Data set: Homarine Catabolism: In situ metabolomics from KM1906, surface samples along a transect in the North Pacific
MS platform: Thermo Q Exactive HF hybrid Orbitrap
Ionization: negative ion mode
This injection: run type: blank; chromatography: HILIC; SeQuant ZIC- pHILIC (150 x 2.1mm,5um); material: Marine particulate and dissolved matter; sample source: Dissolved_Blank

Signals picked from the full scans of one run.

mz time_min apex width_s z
61.987 0.08 4.6e7 3 -
85.998 0.08 3.5e7 3 -
122.035 0.08 4.1e5 5 -
98.024 0.08 3.3e5 5 -
136.051 0.08 3.2e5 3 -
116.927 0.09 1.9e6 4 -
80.964 0.09 1.5e6 15 -
146.965 0.09 1.4e6 5 -
100.984 0.09 4.0e5 5 -
162.959 0.11 3.3e5 4 -
215.074 0.12 1.7e6 19 -
212.133 0.12 3.9e5 18 -
107.035 0.14 9.1e5 6 -
211.912 0.14 6.3e5 7 -
212.019 0.14 3.7e5 10 -
211.279 0.14 3.4e5 11 -
212.875 0.14 3.2e5 11 -
61.017 0.18 5.6e5 11 -
61.001 0.18 4.3e5 8 -
61.001 0.29 4.3e5 24 -
61.017 0.31 4.0e5 4 -
61.017 0.40 8.3e5 9 1
212.235 0.40 4.5e5 9 -
61.987 0.41 3.1e6 26 -
214.080 0.53 6.7e5 43 -
61.017 0.62 6.1e5 6 -
61.017 0.81 3.3e5 20 -
61.017 0.91 5.7e5 10 -
211.912 0.95 3.2e5 22 -
61.987 1.00 2.5e6 18 -
106.040 1.03 1.5e6 6 -
106.040 1.09 1.9e6 3 -
107.035 1.09 4.6e5 4 -
132.056 1.09 3.2e5 7 -
61.017 1.15 3.9e5 6 -
61.987 1.17 2.5e6 18 -
154.946 1.23 5.6e5 97 -
106.040 1.31 1.8e6 5 -
172.957 1.41 1.6e6 99 -
298.943 1.42 2.4e6 7 1
61.987 1.47 2.2e6 4 -
95.979 1.47 6.1e5 19 -
76.969 1.50 1.1e6 54 -
107.035 1.50 3.4e5 7 -
199.170 1.58 2.1e6 9 1
61.996 1.60 1.2e6 294 -
185.154 1.61 1.1e6 8 -
92.049 1.61 3.8e5 12 -
212.075 1.63 7.1e8 9 1
148.112 1.63 7.2e5 9 -
61.017 1.63 6.4e5 12 -
227.144 1.63 3.8e5 11 -
63.961 1.63 3.3e5 5 -
141.000 1.64 1.6e6 11 -
308.027 1.64 7.8e5 10 -
61.001 1.64 5.4e5 6 -
198.059 1.64 5.2e5 7 -
135.035 1.64 3.6e5 10 -
171.138 1.66 5.2e6 8 1
61.987 1.66 3.2e6 11 -
211.278 1.66 6.9e5 13 -
212.876 1.66 6.9e5 13 -
211.067 1.66 3.2e5 9 -
61.995 1.69 1.2e7 1317 -
106.040 1.69 2.2e6 4 -
83.024 1.69 8.7e5 5 -
109.040 1.69 5.3e5 6 -
107.035 1.69 4.1e5 4 -
157.123 1.70 1.6e7 6 1
165.040 1.70 8.1e5 6 -
61.001 1.70 4.3e5 59 -
228.070 1.72 2.5e6 11 -
227.038 1.72 9.6e5 6 -
183.004 1.77 3.6e5 6 -
143.107 1.80 1.1e7 7 1
210.040 1.80 8.9e5 6 -
61.017 1.81 5.5e5 13 -
182.154 1.86 1.2e6 11 1
210.059 1.86 5.6e5 19 -
170.027 1.86 3.4e5 7 -
129.091 1.87 5.5e5 4 -
106.040 1.89 2.5e6 5 -
107.035 1.90 7.2e5 9 -
181.991 1.92 7.8e5 5 -
129.091 1.95 5.7e6 5 1
117.091 1.95 1.0e6 8 -
152.034 1.95 3.8e5 7 -
242.176 1.96 9.9e5 7 1
180.030 1.98 5.1e5 5 -
148.070 1.99 5.0e5 8 -
135.044 1.99 3.8e5 12 -
188.035 2.01 2.8e6 6 1
149.076 2.01 1.0e6 7 1
87.044 2.05 5.3e5 106 -
106.040 2.07 3.2e6 4 -
107.035 2.07 5.3e5 4 -
132.056 2.07 4.9e5 4 -
171.102 2.07 4.8e5 15 -
199.007 2.10 2.7e7 5 1
372.972 2.12 5.8e5 7 -
